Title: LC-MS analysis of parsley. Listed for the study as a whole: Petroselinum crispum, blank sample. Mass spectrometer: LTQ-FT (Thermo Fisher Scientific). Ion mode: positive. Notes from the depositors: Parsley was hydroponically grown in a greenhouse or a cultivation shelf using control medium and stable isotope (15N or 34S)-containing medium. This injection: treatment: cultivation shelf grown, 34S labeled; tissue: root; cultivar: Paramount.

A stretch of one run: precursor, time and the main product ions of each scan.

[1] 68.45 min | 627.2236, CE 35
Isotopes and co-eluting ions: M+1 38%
498.3966 = 100
609.8622 = 89
480.3025 = 73
444.2444 = 50
552.9860 = 47
443.2559 = 39
462.1559 = 37
481.3716 = 34
461.2968 = 32
479.2628 = 30
594.5184 = 27
581.3478 = 25
489.9015 = 20
592.4529 = 18

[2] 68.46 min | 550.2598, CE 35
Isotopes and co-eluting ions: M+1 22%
277.2546 = 100
403.3160 = 55
274.1300 = 42
421.0559 = 27
532.2819 = 14
475.4595 = 12
199.0659 = 5
531.3036 = 5
308.2023 = 5
541.0441 = 4
301.1981 = 2
179.0378 = 2
243.2880 = 2

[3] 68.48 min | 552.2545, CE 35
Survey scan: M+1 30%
279.1733 = 100
405.2498 = 48
274.0833 = 41
423.1026 = 20
477.2942 = 14
534.3425 = 6
310.1629 = 5
199.1207 = 4
243.2509 = 3
320.2291 = 2
181.0707 = 2

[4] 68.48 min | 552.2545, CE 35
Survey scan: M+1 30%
279.2075 = 100
405.2650 = 53
274.1325 = 51
423.0734 = 28
477.2733 = 13
310.1293 = 5
534.2908 = 5
199.0842 = 5
320.2380 = 3
243.2698 = 3
181.0421 = 2
372.3820 = 2

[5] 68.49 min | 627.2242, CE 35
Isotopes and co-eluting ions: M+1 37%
479.3266 = 100
443.3082 = 74
461.0812 = 69
497.0803 = 65
608.3529 = 38
488.3491 = 32
609.3392 = 28
498.3038 = 25
489.0420 = 21
480.3892 = 19
552.5236 = 17
551.4012 = 15
564.4124 = 8
581.2787 = 8

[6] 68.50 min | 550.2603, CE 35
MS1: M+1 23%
277.1893 = 100
403.3478 = 54
274.0770 = 42
421.1669 = 27
475.2847 = 12
532.4354 = 6
318.2861 = 6
199.0258 = 5
308.2104 = 3
178.8920 = 2

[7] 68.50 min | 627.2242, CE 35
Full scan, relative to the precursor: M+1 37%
610.3936 = 100
498.2819 = 84
489.8015 = 77
480.3168 = 59
553.1859 = 57
444.3653 = 55
619.5799 = 54
481.2911 = 49
462.0447 = 40
609.5534 = 40
618.3546 = 33
535.4578 = 28
564.1755 = 28
567.9924 = 27

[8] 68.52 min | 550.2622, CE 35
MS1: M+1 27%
277.1555 = 100
403.3579 = 48
274.0661 = 45
421.1553 = 23
475.2575 = 11
199.0612 = 5
532.3823 = 4
308.0772 = 4
243.2727 = 3

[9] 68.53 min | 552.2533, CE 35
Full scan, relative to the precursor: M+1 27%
280.1945 = 100
279.1539 = 91
281.2379 = 69
407.3174 = 62
275.0833 = 47
406.2318 = 39
274.1117 = 34
276.1201 = 28
405.3312 = 28
424.0475 = 26
425.1262 = 25
479.3303 = 23
536.3599 = 21
423.1721 = 16

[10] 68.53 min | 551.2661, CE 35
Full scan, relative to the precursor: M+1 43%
277.2905 = 100
274.0846 = 51
403.4162 = 44
421.1450 = 29
475.3682 = 21
404.3906 = 9
532.2213 = 8
422.1886 = 6
308.1875 = 6
402.7510 = 6
278.2185 = 5
233.0190 = 5
243.1764 = 4
400.4667 = 4

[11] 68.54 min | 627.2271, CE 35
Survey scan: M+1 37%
610.3390 = 100
481.3404 = 73
619.1008 = 60
553.2941 = 42
444.4015 = 40
489.5519 = 36
488.7527 = 35
499.0881 = 26
508.3596 = 25
480.3197 = 25
599.9454 = 25
462.0969 = 23
498.2801 = 21
594.3167 = 19

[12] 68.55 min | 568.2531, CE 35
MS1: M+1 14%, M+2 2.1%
550.3295 = 100
549.3157 = 58
421.3596 = 40
308.0261 = 28
420.3565 = 28
492.3088 = 24
326.0516 = 21
523.4009 = 14
439.2926 = 14
493.2849 = 12
558.7881 = 12
274.1210 = 9
403.1558 = 8
388.3163 = 8

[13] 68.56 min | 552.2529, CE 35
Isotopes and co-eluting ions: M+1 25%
280.1786 = 100
279.2183 = 84
281.2297 = 77
407.3277 = 63
406.2735 = 43
274.1025 = 41
275.0992 = 39
425.1733 = 37
276.0910 = 31
479.3735 = 28
424.1020 = 21
405.2632 = 21
423.1033 = 12
478.3202 = 11

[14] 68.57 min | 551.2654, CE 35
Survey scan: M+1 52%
277.1827 = 100
403.2974 = 75
274.1589 = 28
475.3953 = 18
372.3905 = 16
421.1445 = 16
533.2582 = 7
366.2255 = 5
504.9520 = 5
506.4800 = 4
234.0943 = 4
534.4063 = 4
188.8582 = 4
419.2197 = 4

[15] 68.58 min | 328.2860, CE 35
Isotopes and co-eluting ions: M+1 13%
310.3645 = 100
309.2613 = 30
292.2738 = 7
269.1649 = 4
249.1810 = 4
300.3308 = 3
128.8585 = 3
286.1542 = 2

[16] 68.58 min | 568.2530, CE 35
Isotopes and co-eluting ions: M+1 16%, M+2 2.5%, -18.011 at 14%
550.3116 = 100
549.3149 = 57
421.3450 = 55
308.1155 = 32
420.3680 = 28
326.1404 = 23
492.2855 = 22
439.3222 = 20
403.3367 = 14
493.3549 = 14
558.3630 = 11
559.0630 = 11
273.9670 = 10
475.3376 = 7

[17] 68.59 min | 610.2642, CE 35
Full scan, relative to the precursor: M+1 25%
536.1915 = 100
535.2471 = 39
593.2711 = 15
565.3931 = 8
463.4238 = 6
551.3831 = 4
508.4495 = 4
592.2806 = 4
464.3734 = 4
564.5258 = 3
507.7072 = 3

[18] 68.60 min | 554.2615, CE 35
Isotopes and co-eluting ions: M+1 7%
279.1719 = 100
280.1705 = 99
281.1627 = 81
407.2572 = 73
274.0899 = 44
275.1346 = 44
425.1886 = 40
406.3052 = 36
479.3330 = 29
276.1586 = 25
405.2924 = 22
424.1956 = 19
536.3511 = 16
423.1987 = 13

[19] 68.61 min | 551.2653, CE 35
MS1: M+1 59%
403.2560 = 100
277.1185 = 56
475.3748 = 42
431.2933 = 24
421.0942 = 18
274.1609 = 18
533.1678 = 18
396.1918 = 16
282.0472 = 12
529.1085 = 11

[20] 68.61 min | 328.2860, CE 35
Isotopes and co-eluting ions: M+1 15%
310.2955 = 100
309.2404 = 34
269.1750 = 7
212.9968 = 7
169.0087 = 4
249.2206 = 3

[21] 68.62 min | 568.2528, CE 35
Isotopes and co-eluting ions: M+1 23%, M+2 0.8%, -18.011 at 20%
550.2991 = 100
421.4216 = 44
549.3373 = 41
308.1646 = 30
420.7078 = 28
439.1328 = 26
326.0612 = 19
493.3542 = 16
492.3737 = 12
388.2130 = 10
558.5984 = 9
403.2511 = 8
523.3643 = 7
178.9340 = 6

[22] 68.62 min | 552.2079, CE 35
279.1660 = 100
405.2405 = 47
274.0998 = 43
423.2161 = 21
477.3282 = 12
310.1870 = 5
534.4509 = 4
199.1401 = 4
320.2486 = 3
243.2330 = 3
181.0019 = 2

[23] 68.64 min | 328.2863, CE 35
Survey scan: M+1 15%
310.3524 = 100
309.2376 = 24
268.9935 = 5
249.2827 = 3
282.1207 = 2
227.0781 = 2

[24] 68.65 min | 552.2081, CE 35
279.1285 = 100
405.2182 = 45
274.1636 = 41
423.1078 = 20
477.3484 = 13
199.0750 = 6
310.1460 = 5
534.2789 = 5
422.5054 = 4
320.1609 = 3
243.2529 = 3
181.0679 = 3

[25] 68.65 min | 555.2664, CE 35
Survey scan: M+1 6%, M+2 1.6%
280.1770 = 100
281.2579 = 73
279.0658 = 62
407.3842 = 60
276.1854 = 47
275.1620 = 38
425.0873 = 35
274.0809 = 31
406.2529 = 28
479.3375 = 27
424.0944 = 24
405.3235 = 21
537.3711 = 18
536.6607 = 15

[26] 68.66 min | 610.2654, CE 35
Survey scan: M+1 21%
536.2255 = 100
535.2087 = 43
593.2338 = 21
551.3241 = 10
463.3260 = 9
421.3046 = 6
464.3630 = 6
592.2535 = 6
550.3318 = 6
508.2946 = 5
565.3813 = 3
481.3770 = 3
507.2097 = 2
518.2840 = 2

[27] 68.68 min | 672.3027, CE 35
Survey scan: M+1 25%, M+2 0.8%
640.2289 = 100
511.2545 = 14
622.2824 = 3

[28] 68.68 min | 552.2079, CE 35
279.1487 = 100
405.2437 = 48
274.1084 = 41
423.0642 = 23
477.2070 = 12
310.0725 = 5
199.1603 = 5
534.2899 = 4
181.0475 = 3
243.1959 = 3
320.3393 = 2

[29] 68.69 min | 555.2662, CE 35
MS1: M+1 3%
280.2062 = 100
279.1460 = 80
281.2865 = 75
407.2595 = 68
275.1299 = 47
276.1714 = 46
425.1815 = 41
406.3286 = 38
274.1425 = 22
537.3441 = 21
424.0330 = 19
408.2443 = 17
405.3586 = 17
536.4029 = 17

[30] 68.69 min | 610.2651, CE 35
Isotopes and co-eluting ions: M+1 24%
536.2081 = 100
535.2065 = 39
593.2723 = 15
551.4346 = 14
463.2587 = 10
565.4693 = 8
550.4594 = 7
464.3394 = 6
421.3077 = 5
508.3331 = 5
592.3177 = 5
422.4409 = 4
564.6390 = 3
579.4078 = 3

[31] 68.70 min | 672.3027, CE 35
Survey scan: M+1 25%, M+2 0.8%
642.2583 = 100
641.2639 = 65
513.3813 = 22
512.4288 = 7
495.2845 = 7
310.1229 = 5
624.3681 = 4
656.2390 = 4
545.2006 = 2
623.2038 = 2

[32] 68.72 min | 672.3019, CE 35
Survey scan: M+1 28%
640.2513 = 100
511.2455 = 13
622.2957 = 3

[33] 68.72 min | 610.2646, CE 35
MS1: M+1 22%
535.1930 = 100
592.2309 = 12
463.3745 = 9
550.3517 = 9
507.2700 = 6
421.3580 = 5
564.4607 = 4
403.2554 = 3
462.4752 = 2

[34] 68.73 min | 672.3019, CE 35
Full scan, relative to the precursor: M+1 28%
640.2661 = 100
641.2956 = 53
511.2448 = 12
512.3218 = 6
622.3201 = 3

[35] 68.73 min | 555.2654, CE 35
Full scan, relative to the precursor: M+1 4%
280.2081 = 100
281.2424 = 89
407.3907 = 83
279.2085 = 76
406.3236 = 68
276.1125 = 49
425.2565 = 43
275.1384 = 41
537.3740 = 40
274.0615 = 38
408.4244 = 30
282.2086 = 24
536.3658 = 17
424.2607 = 16

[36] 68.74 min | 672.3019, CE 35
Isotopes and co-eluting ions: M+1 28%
641.2692 = 100
642.2600 = 100
513.3937 = 16
512.2469 = 11
623.4899 = 4
511.2257 = 3
495.2215 = 3
624.4417 = 3
310.1285 = 2

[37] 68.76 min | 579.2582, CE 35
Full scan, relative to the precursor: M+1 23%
562.3051 = 100
433.2303 = 75
561.4744 = 32
385.2563 = 28
411.1721 = 19
300.1261 = 19
450.2810 = 18
404.2633 = 15
534.3992 = 15
427.2291 = 14
410.2012 = 14
368.1642 = 10
544.2901 = 10
281.0948 = 10

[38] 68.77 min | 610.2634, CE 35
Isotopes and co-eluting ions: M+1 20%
535.1342 = 100
463.1976 = 13
592.2690 = 11
550.3826 = 11
421.2858 = 6
564.2254 = 6
507.3851 = 5
481.1977 = 3
406.3599 = 3
403.2824 = 2

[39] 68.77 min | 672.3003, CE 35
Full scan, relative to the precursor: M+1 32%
640.2615 = 100
641.3478 = 65
511.2321 = 15
512.2590 = 8
622.2073 = 3
623.2191 = 2

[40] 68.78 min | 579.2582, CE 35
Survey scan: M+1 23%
562.3030 = 100
433.2365 = 71
563.3333 = 33
385.2329 = 26
561.4490 = 25
450.2975 = 19
411.2991 = 19
434.2701 = 17
300.1506 = 15
368.1683 = 14
410.1899 = 13
427.1888 = 13
534.3939 = 11
519.1794 = 11

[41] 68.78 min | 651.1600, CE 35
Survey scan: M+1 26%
271.1480 = 100
519.1813 = 64
433.1827 = 5
565.0495 = 4
632.4158 = 4
403.2180 = 4
475.2507 = 4

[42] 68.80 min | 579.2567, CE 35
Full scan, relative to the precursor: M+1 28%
562.3468 = 100
433.2811 = 78
561.5561 = 38
385.2030 = 34
450.3146 = 24
411.2092 = 20
300.1519 = 20
410.2702 = 17
534.3583 = 14
519.3186 = 14
404.1489 = 14
368.2694 = 13
427.2766 = 13
281.0513 = 12

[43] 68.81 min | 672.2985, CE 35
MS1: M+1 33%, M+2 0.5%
640.2715 = 100
641.2546 = 30
511.2312 = 13
512.3271 = 4
622.2529 = 2

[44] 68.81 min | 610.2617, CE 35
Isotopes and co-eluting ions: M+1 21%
535.2203 = 100
463.2621 = 12
592.2557 = 11
550.2797 = 11
421.3826 = 6
564.4454 = 5
507.1614 = 5
481.1849 = 3
403.3605 = 3
406.3282 = 2

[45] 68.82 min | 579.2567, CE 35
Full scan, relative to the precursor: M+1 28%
562.3289 = 100
433.2406 = 71
561.5836 = 35
563.3349 = 29
385.1593 = 26
411.2103 = 20
300.2010 = 18
434.3232 = 18
450.2465 = 17
410.2318 = 14
368.1619 = 13
427.2657 = 13
534.3494 = 12
281.0718 = 12

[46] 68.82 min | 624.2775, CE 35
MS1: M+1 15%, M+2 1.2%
477.2839 = 100
495.1572 = 3

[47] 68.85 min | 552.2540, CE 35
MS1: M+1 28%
279.1395 = 100
405.2252 = 56
274.1069 = 35
423.0699 = 23
477.4012 = 14
534.4142 = 5
310.2122 = 4
199.1243 = 4
320.2617 = 3
243.3078 = 2
181.0496 = 2

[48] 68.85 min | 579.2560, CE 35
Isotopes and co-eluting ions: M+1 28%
562.3261 = 100
433.2242 = 80
561.6432 = 35
385.1733 = 27
450.3344 = 23
300.0848 = 18
368.0527 = 17
411.2781 = 15
427.2569 = 15
534.4039 = 14
410.2708 = 14
404.3326 = 14
519.2606 = 11
281.1339 = 11

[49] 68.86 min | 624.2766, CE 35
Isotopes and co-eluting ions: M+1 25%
477.2777 = 100
495.1888 = 3

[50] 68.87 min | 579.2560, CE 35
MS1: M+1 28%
562.3561 = 100
433.2996 = 62
561.5625 = 27
385.1929 = 25
563.3310 = 23
411.1895 = 22
300.0599 = 17
450.3121 = 15
434.3110 = 14
534.3441 = 13
404.2399 = 12
427.1890 = 11
368.1852 = 11
410.2319 = 10

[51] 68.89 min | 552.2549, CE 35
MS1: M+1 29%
279.1870 = 100
405.2277 = 65
274.1211 = 35
423.0275 = 26
477.4006 = 14
310.0773 = 5
199.1408 = 4
534.3856 = 4
243.2941 = 3
320.2970 = 2
181.0587 = 2

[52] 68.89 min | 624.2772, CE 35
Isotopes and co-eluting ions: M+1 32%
477.2986 = 100
495.3209 = 3

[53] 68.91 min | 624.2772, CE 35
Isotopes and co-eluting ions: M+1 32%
477.3370 = 100
478.3146 = 59
495.1212 = 5
253.1248 = 2
496.2872 = 2

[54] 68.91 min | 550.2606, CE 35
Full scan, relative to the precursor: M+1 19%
277.1850 = 100
403.3419 = 82
274.1061 = 33
421.2684 = 25
475.3357 = 23
532.3339 = 11
308.2026 = 9
420.6672 = 8
531.3317 = 5
243.2806 = 3
259.1802 = 3
504.7908 = 2
169.1036 = 2
178.9009 = 2

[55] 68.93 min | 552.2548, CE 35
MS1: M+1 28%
279.1490 = 100
405.2670 = 85
274.1678 = 38
423.1370 = 23
477.3866 = 13
534.3131 = 7
310.1921 = 6
199.0848 = 4
181.0369 = 4
372.3307 = 3
476.7800 = 3
320.2809 = 3
225.1913 = 2

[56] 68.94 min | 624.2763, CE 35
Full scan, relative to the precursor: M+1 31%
477.3474 = 100
478.3142 = 46
495.1385 = 6
253.1804 = 2

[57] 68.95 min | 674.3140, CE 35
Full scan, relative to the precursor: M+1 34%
642.2697 = 100
643.3008 = 41
513.2628 = 16
514.2695 = 5
624.3098 = 3

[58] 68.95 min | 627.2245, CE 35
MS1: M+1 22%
479.3339 = 100
478.2792 = 39
480.3748 = 24
477.3879 = 20
497.3455 = 5
608.6401 = 3
443.3155 = 3
609.3481 = 3
461.1001 = 2
496.1267 = 2
498.3749 = 2

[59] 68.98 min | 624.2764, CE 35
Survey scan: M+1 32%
477.3480 = 100
478.3030 = 25
495.1573 = 4

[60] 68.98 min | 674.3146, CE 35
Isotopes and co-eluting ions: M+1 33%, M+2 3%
642.2706 = 100
643.3686 = 48
513.2523 = 17
514.3015 = 6
624.3592 = 2
